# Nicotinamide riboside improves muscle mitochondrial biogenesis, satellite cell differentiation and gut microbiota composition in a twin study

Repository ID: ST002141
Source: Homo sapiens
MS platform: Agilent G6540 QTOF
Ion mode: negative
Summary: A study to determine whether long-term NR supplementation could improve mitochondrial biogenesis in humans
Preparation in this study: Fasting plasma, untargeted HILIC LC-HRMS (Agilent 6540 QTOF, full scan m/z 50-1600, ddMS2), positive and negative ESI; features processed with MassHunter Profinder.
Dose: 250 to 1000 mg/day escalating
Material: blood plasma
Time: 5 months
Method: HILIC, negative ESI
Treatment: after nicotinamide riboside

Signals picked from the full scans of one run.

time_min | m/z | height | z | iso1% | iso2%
11.69 | 364.993 | 1.3e3 | - | - | -
11.69 | 620.993 | 1.2e3 | - | - | -
11.69 | 310.990 | 9.2e2 | - | - | -
11.70 | 581.003 | 1.5e3 | - | - | -
11.70 | 446.992 | 1.5e3 | - | - | -
11.70 | 744.999 | 1.4e3 | - | - | -
11.70 | 540.992 | 1.2e3 | - | - | -
11.70 | 543.002 | 1.2e3 | - | - | -
11.71 | 742.997 | 1.3e3 | - | - | -
11.71 | 248.994 | 9.7e2 | - | - | -
11.73 | 538.991 | 1.5e3 | - | - | -
11.73 | 636.996 | 1.3e3 | - | - | -
11.73 | 871.005 | 1.2e3 | - | - | -
11.73 | 779.008 | 9.7e2 | - | - | -
11.73 | 955.003 | 9.3e2 | - | - | -
11.74 | 749.001 | 1.5e3 | - | - | -
11.74 | 793.012 | 1.2e3 | - | - | -
11.74 | 799.002 | 1.2e3 | - | - | -
11.74 | 258.995 | 1.1e3 | - | - | -
11.74 | 119.037 | 1.0e3 | - | - | -
11.75 | 560.997 | 1.4e3 | - | - | -
11.75 | 298.995 | 1.3e3 | - | - | -
11.76 | 556.994 | 1.5e3 | - | - | -
11.76 | 290.995 | 1.5e3 | - | - | -
11.76 | 328.992 | 1.3e3 | - | - | -
11.77 | 861.007 | 1.2e3 | - | - | -
11.77 | 852.998 | 1.0e3 | - | - | -
11.77 | 364.989 | 9.7e2 | - | - | -
11.78 | 362.995 | 1.4e3 | - | - | -
11.78 | 481.001 | 1.4e3 | - | - | -
11.78 | 609.002 | 1.3e3 | - | - | -
11.78 | 877.010 | 1.1e3 | - | - | -
11.78 | 266.993 | 1.1e3 | - | - | -
11.79 | 386.991 | 1.5e3 | - | - | -
11.79 | 476.995 | 1.3e3 | - | - | -
11.79 | 726.996 | 1.2e3 | - | - | -
11.79 | 805.006 | 1.2e3 | - | - | -
11.79 | 791.012 | 9.9e2 | - | - | -
11.80 | 378.989 | 1.3e3 | - | - | -
11.80 | 620.998 | 1.3e3 | - | - | -
